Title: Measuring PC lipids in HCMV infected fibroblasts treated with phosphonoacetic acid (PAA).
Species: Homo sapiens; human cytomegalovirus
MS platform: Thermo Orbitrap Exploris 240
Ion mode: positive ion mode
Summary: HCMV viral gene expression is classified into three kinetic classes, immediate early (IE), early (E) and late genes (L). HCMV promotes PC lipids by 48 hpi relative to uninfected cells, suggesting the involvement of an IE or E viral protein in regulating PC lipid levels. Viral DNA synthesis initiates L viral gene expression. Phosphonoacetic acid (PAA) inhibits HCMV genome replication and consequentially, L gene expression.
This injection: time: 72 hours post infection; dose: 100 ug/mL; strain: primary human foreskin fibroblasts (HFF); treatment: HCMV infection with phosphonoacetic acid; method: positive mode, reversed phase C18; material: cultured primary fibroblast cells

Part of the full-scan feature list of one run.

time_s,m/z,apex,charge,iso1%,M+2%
1062,590.4330,2.4e5,-,-,-
1062,489.3130,9.5e4,-,-,-
1063,482.4048,1.2e5,-,-,-
1063,575.1749,7.0e4,-,-,-
1064,779.5570,6.8e4,-,-,-
1065,578.4412,8.3e4,-,-,-
1065,614.4832,8.3e4,-,-,-
1065,220.2060,7.8e4,-,-,-
1065,266.2228,7.5e4,-,-,-
1066,447.3466,6.9e4,-,-,-
1067,862.6471,1.1e5,-,-,-
1067,496.4199,9.6e4,-,-,-
1067,738.5494,8.4e4,-,-,-
1067,540.4460,6.4e4,-,-,-
1067,230.2115,6.2e4,-,-,-
1068,258.1800,1.4e5,-,-,-
1068,753.5685,1.1e5,-,-,-
1068,517.4465,7.5e4,-,-,-
1069,533.4028,8.3e4,-,-,-
1070,733.4520,7.6e4,-,-,-
1071,694.7186,1.2e5,-,-,-
1071,815.5847,8.4e4,-,-,-
1071,610.6244,7.4e4,-,-,-
1071,208.2058,7.0e4,-,-,-
1071,300.0722,6.9e4,-,-,-
1071,295.1903,6.4e4,-,-,-
1072,520.4359,1.1e5,-,-,-
1072,556.4417,9.8e4,-,-,-
1072,210.1852,9.4e4,-,-,-
1072,221.1172,7.0e4,-,-,-
1072,473.4396,6.8e4,-,-,-
1078,707.4905,7.8e4,-,-,-
1079,564.4257,7.6e4,-,-,-
1080,467.3827,9.0e4,-,-,-
1080,234.1853,7.2e4,-,-,-
1081,906.2590,1.0e5,-,-,-
1081,610.6244,8.3e4,-,-,-
1081,304.2287,6.6e4,-,-,-
1082,495.4139,2.5e5,-,-,-
1082,804.6043,8.3e4,-,-,-
1082,468.3891,7.8e4,-,-,-
1082,545.4389,7.0e4,-,-,-
1084,624.2361,1.3e5,-,-,-
1084,306.2903,1.0e5,-,-,-
1084,215.2197,7.5e4,-,-,-
1085,257.1875,4.2e5,-,-,-
1085,872.6509,9.9e4,-,-,-
1085,835.2388,6.6e4,-,-,-
1085,237.1961,6.4e4,-,-,-
1086,574.4464,1.0e5,-,-,-
1087,317.2410,5.5e5,-,-,-
1088,431.2379,6.8e4,-,-,-
1089,394.3469,6.4e4,-,-,-
1090,220.2059,7.1e4,-,-,-
1091,544.1377,9.3e4,-,-,-
1091,447.3467,9.3e4,-,-,-
1091,556.2547,8.7e4,-,-,-
1091,238.1672,6.5e4,-,-,-
1092,507.4233,6.6e4,-,-,-
1093,591.4364,9.4e4,-,-,-
1093,352.8976,7.1e4,-,-,-
1094,236.1727,9.4e4,-,-,-
1094,208.2059,7.2e4,-,-,-
1094,422.3265,7.2e4,-,-,-
1094,561.1596,7.1e4,-,-,-
1096,252.2069,6.8e4,-,-,-
1097,230.2114,8.3e4,-,-,-
1097,547.4187,8.1e4,-,-,-
1098,530.4203,8.7e4,-,-,-
1099,545.4393,8.4e4,-,-,-
1100,311.2344,1.1e5,-,-,-
1100,668.3288,8.2e4,-,-,-
1100,240.2322,7.8e4,-,-,-
1100,556.2549,7.1e4,-,-,-
1101,835.2395,8.9e4,-,-,-
1101,712.4858,8.2e4,-,-,-
1102,300.0722,9.0e4,-,-,-
1102,485.4675,6.5e4,-,-,-
1103,266.2226,7.1e4,-,-,-
1104,438.3785,1.0e5,-,-,-
1104,834.6154,8.1e4,-,-,-
1104,862.6464,7.6e4,-,-,-
1105,312.3260,9.1e4,-,-,-
1105,210.1852,6.7e4,-,-,-
1105,262.0502,6.7e4,-,-,-
1105,352.8977,6.3e4,-,-,-
1105,566.8883,6.2e4,-,-,-
1106,298.2113,7.4e4,-,-,-
1107,213.2042,8.7e4,-,-,-
1107,724.5343,7.6e4,-,-,-
1107,363.9443,7.4e4,-,-,-
1108,238.1026,7.4e4,-,-,-
1108,738.5495,7.3e4,-,-,-
1108,304.2286,6.4e4,-,-,-
1110,556.4418,9.3e4,-,-,-
1110,804.6050,7.0e4,-,-,-
1110,209.0809,6.4e4,-,-,-
1111,680.7027,9.6e4,-,-,-
1111,540.4470,8.7e4,-,-,-
1111,596.6086,7.7e4,-,-,-
1111,251.1641,6.6e4,-,-,-
1112,512.4154,7.8e4,-,-,-
1113,230.2115,7.5e4,-,-,-
1113,591.4806,7.1e4,-,-,-
1114,438.3787,1.3e5,-,-,-
1115,298.2112,6.9e4,-,-,-
1117,520.4356,9.0e4,-,-,-
1117,687.2021,6.6e4,-,-,-
1118,489.3126,7.7e4,-,-,-
1119,220.2060,6.6e4,-,-,-
1121,304.2287,7.7e4,-,-,-
1122,545.4386,7.3e4,-,-,-
1122,578.4410,7.0e4,-,-,-
1124,707.4909,7.3e4,-,-,-
1124,262.1520,7.3e4,-,-,-
1124,548.2655,7.0e4,-,-,-
1124,266.2227,6.7e4,-,-,-
1124,213.2042,6.2e4,-,-,-
1128,561.4341,9.4e4,-,-,-
1128,593.5976,7.7e4,-,-,-
1129,872.6511,1.1e5,-,-,-
1129,224.2009,6.9e4,-,-,-
1129,738.5499,6.6e4,-,-,-
1130,574.4465,8.3e4,-,-,-
1130,575.1753,6.8e4,-,-,-
1131,512.4154,8.7e4,-,-,-
1131,419.3158,8.2e4,-,-,-
1131,700.2537,8.0e4,-,-,-
1131,800.5940,7.0e4,-,-,-
1132,762.2190,8.3e4,-,-,-
1132,240.2322,7.5e4,-,-,-
1132,394.3463,6.4e4,-,-,-
1133,230.2114,7.8e4,-,-,-
1133,533.4027,8.5e4,-,-,-
1134,556.4414,7.7e4,-,-,-
1135,207.1856,9.8e4,-,-,-
1135,550.2592,8.5e4,-,-,-
1135,540.4469,7.6e4,-,-,-
1135,234.1852,7.5e4,-,-,-
1135,238.1671,7.2e4,-,-,-
1136,363.9439,6.7e4,-,-,-
1137,835.2388,7.3e4,-,-,-
1137,907.2601,7.0e4,-,-,-
1139,547.4185,9.8e4,-,-,-
1139,578.4412,6.6e4,-,-,-
1140,610.6243,7.0e4,-,-,-
1140,815.5853,6.5e4,-,-,-
1141,238.1025,9.0e4,-,-,-
1141,575.1755,6.8e4,-,-,-
1141,625.2365,6.8e4,-,-,-
1141,496.0363,6.7e4,-,-,-
1142,591.4364,9.1e4,-,-,-
1142,240.2322,9.0e4,-,-,-
1142,804.6039,6.4e4,-,-,-
1143,556.2549,7.5e4,-,-,-
1143,217.1071,6.7e4,-,-,-
1145,419.3158,1.1e5,-,-,-
1145,489.3130,6.9e4,-,-,-
1145,535.8240,6.7e4,-,-,-
1145,379.9166,6.3e4,-,-,-
1146,453.4778,9.6e4,-,-,-
1146,241.2219,7.1e4,-,-,-
1147,767.5836,1.6e5,-,-,-
1147,266.2227,6.3e4,-,-,-
1148,862.6472,1.0e5,-,-,-
1148,213.2042,8.3e4,-,-,-
1148,612.1818,6.9e4,-,-,-
1149,530.4200,9.1e4,-,-,-
1150,444.4046,1.2e5,-,-,-
1150,515.8906,6.3e4,-,-,-
1151,468.3891,7.8e4,-,-,-
1151,712.4857,6.8e4,-,-,-
1153,324.2466,9.8e4,-,-,-
1153,558.4513,9.5e4,-,-,-
1153,227.2063,7.3e4,-,-,-
1154,544.1376,8.7e4,-,-,-
1155,476.3737,7.1e4,-,-,-
1155,800.5945,6.8e4,-,-,-
1156,363.9442,8.7e4,-,-,-
1156,680.7028,7.5e4,-,-,-
1156,545.4395,6.5e4,-,-,-
1157,566.8884,8.1e4,-,-,-
1158,394.3465,7.9e4,-,-,-
1158,596.6086,6.6e4,-,-,-
1159,419.3156,9.4e4,-,-,-
1159,705.4209,8.8e4,-,-,-
1159,835.2380,6.9e4,-,-,-
1160,593.5976,9.8e4,-,-,-
1160,591.4366,1.0e5,-,-,-
1160,550.2591,7.8e4,-,-,-
1160,216.1958,7.8e4,-,-,-
1161,738.5494,9.6e4,-,-,-
1161,473.4392,8.2e4,-,-,-
1161,691.4051,6.8e4,-,-,-
1162,303.2253,4.3e5,1,13,-
1162,289.2096,2.7e5,-,-,-
1162,570.4573,1.2e5,-,-,-
1162,549.2406,1.2e5,-,-,-
1162,438.3786,8.3e4,-,-,-
1162,610.6243,8.0e4,-,-,-
